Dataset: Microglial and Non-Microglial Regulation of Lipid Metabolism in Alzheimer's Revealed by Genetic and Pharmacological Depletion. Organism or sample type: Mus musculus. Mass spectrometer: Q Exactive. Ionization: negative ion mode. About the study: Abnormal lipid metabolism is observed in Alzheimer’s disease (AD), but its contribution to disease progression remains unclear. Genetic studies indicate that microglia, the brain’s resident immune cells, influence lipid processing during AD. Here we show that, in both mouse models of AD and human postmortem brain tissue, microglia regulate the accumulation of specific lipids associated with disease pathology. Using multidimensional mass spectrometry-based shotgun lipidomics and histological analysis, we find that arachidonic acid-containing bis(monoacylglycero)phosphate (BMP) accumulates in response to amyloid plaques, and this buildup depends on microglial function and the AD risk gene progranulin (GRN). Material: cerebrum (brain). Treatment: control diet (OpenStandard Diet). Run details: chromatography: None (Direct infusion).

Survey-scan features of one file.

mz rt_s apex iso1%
716.520 146 2.9e4 -
821.514 146 2.2e4 -
940.923 146 2.2e4 -
778.573 146 2.0e4 -
683.470 146 1.8e4 -
834.484 146 1.7e4 -
616.369 146 1.7e4 -
835.622 146 1.6e4 -
657.531 146 1.6e4 -
817.532 146 1.6e4 -
826.513 146 1.6e4 -
925.424 146 1.5e4 -
969.943 146 1.5e4 -
787.851 146 1.5e4 -
720.469 146 1.4e4 -
862.651 146 1.4e4 -
782.432 146 1.3e4 -
859.872 147 2.1e4 -
842.587 147 2.2e4 -
813.546 147 2.1e4 -
844.604 147 2.0e4 -
661.544 147 1.7e4 -
602.251 147 1.4e4 -
805.470 147 1.4e4 -
838.538 147 1.3e4 -
694.953 147 7.9e3 -
773.991 148 1.9e4 -
861.592 148 1.7e4 -
809.549 148 1.7e4 -
608.940 148 1.6e4 -
876.620 148 1.5e4 -
796.985 148 1.5e4 -
721.518 148 1.5e4 -
736.391 148 1.2e4 -
790.549 151 5.9e4 -
619.915 151 5.7e4 -
608.951 151 4.4e4 -
774.935 151 3.3e4 -
759.431 151 2.4e4 -
907.923 151 1.9e4 -
760.985 151 1.7e4 -
854.494 151 1.7e4 -
920.940 151 1.6e4 -
585.451 151 1.6e4 -
751.436 151 1.4e4 -
725.490 151 1.4e4 92
834.566 151 1.3e4 -
772.985 151 1.3e4 -
609.451 151 1.3e4 -
768.436 151 1.2e4 -
927.933 151 1.2e4 -
640.294 151 1.2e4 -
591.460 151 1.1e4 -
601.258 151 1.1e4 -
818.485 151 1.0e4 -
837.533 152 6.8e4 -
887.844 152 6.7e4 -
634.946 152 5.9e4 -
743.438 152 5.8e4 -
960.932 152 5.5e4 -
891.920 152 5.4e4 -
626.443 152 5.3e4 -
641.945 152 5.1e4 -
793.435 152 4.5e4 -
591.949 152 4.3e4 -
600.944 152 4.3e4 -
674.482 152 4.1e4 -
576.446 152 4.1e4 -
750.934 152 4.0e4 -
988.840 152 3.8e4 -
918.831 152 3.7e4 -
749.993 152 3.6e4 77
809.515 152 3.5e4 -
962.969 152 3.4e4 -
791.936 152 3.1e4 -
867.928 152 3.0e4 -
658.948 152 3.0e4 40
674.944 152 2.7e4 -
959.922 152 2.7e4 -
736.483 152 2.7e4 86
660.551 152 2.6e4 -
739.001 152 2.6e4 91
728.558 152 2.5e4 47
810.436 152 2.5e4 70
600.510 152 2.5e4 -
910.935 152 2.4e4 -
727.506 152 2.4e4 -
797.529 152 2.4e4 -
985.816 152 2.4e4 -
761.992 152 2.4e4 -
747.477 152 2.2e4 85
689.386 152 2.2e4 -
722.450 152 2.2e4 -
860.431 152 1.8e4 -
817.532 152 1.8e4 -
681.354 152 1.8e4 -
752.011 152 1.7e4 -
801.432 152 1.7e4 -
624.299 152 1.7e4 -
560.953 152 1.7e4 -
794.947 152 1.7e4 -
975.418 152 1.6e4 -
718.440 152 1.6e4 -
653.305 152 1.5e4 -
916.918 152 1.5e4 -
603.271 152 1.5e4 -
678.906 152 1.5e4 -
660.950 152 1.4e4 -
860.635 152 1.4e4 -
733.933 152 1.4e4 -
797.546 152 1.4e4 -
901.425 152 1.3e4 -
610.951 152 1.3e4 -
984.936 152 1.2e4 -
792.433 152 1.1e4 -
795.514 152 1.1e4 -
710.947 152 1.1e4 -
841.531 152 1.1e4 -
761.898 152 1.0e4 -
575.465 152 1.0e4 -
638.293 152 1.1e4 -
794.566 152 1.0e4 -
801.402 152 9.4e3 -
944.802 152 7.8e3 -
635.447 154 1.1e4 -
643.947 154 9.5e3 -
901.526 154 8.9e3 -
793.936 154 8.3e3 -
952.946 154 7.8e3 -
588.678 157 8.8e3 -
743.456 157 8.0e3 -
770.431 157 7.8e3 -
773.992 157 7.8e3 -
856.506 157 7.5e3 -
683.936 157 6.8e3 -
645.910 157 6.0e3 -
791.937 158 2.2e4 -
909.869 158 1.0e4 -
595.913 158 1.0e4 -
841.499 158 8.6e3 -
736.391 158 8.4e3 -
876.873 158 8.3e3 -
850.555 158 6.9e3 -
598.706 158 6.5e3 -
894.941 158 6.2e3 -
768.436 158 6.1e3 -
797.438 158 6.1e3 -
728.902 158 9.1e3 -
725.490 158 8.7e3 -
826.877 158 7.6e3 -
776.880 158 7.5e3 -
875.430 158 6.3e3 -
976.866 159 4.3e3 -
602.251 162 1.1e4 -
659.448 162 9.2e3 -
760.985 162 9.6e3 -
772.484 162 8.1e3 -
893.931 163 7.9e3 -
590.675 163 6.9e3 -
575.954 164 1.1e4 -
917.486 164 1.0e4 -
688.390 164 9.9e3 -
773.993 164 9.6e3 -
911.554 164 7.9e3 -
782.431 164 7.1e3 -
743.940 164 7.1e3 -
876.873 164 6.9e3 -
927.934 164 6.7e3 -
726.437 164 3.9e4 -
801.431 164 1.0e4 -
862.977 164 9.8e3 -
587.305 164 9.3e3 -
603.271 164 9.3e3 -
782.495 164 8.1e3 -
791.935 165 2.3e4 -
772.395 165 1.1e4 -
686.855 165 1.0e4 -
966.915 165 1.0e4 -
969.944 165 9.6e3 -
909.870 165 9.3e3 -
747.476 165 9.0e3 -
809.550 165 8.8e3 -
851.429 165 8.8e3 -
952.946 165 8.4e3 -
697.487 165 8.3e3 -
726.499 165 8.0e3 -
892.615 165 7.9e3 -
667.322 166 1.0e4 -
692.445 166 7.9e3 -
927.934 170 9.8e3 -
751.437 170 9.0e3 -
859.873 170 8.4e3 -
793.937 170 7.7e3 -
718.440 170 8.7e3 -
665.570 170 5.4e3 -
691.943 171 3.7e4 -
626.443 171 2.7e4 -
748.523 171 2.3e4 -
840.932 171 1.6e4 -
735.476 171 1.4e4 -
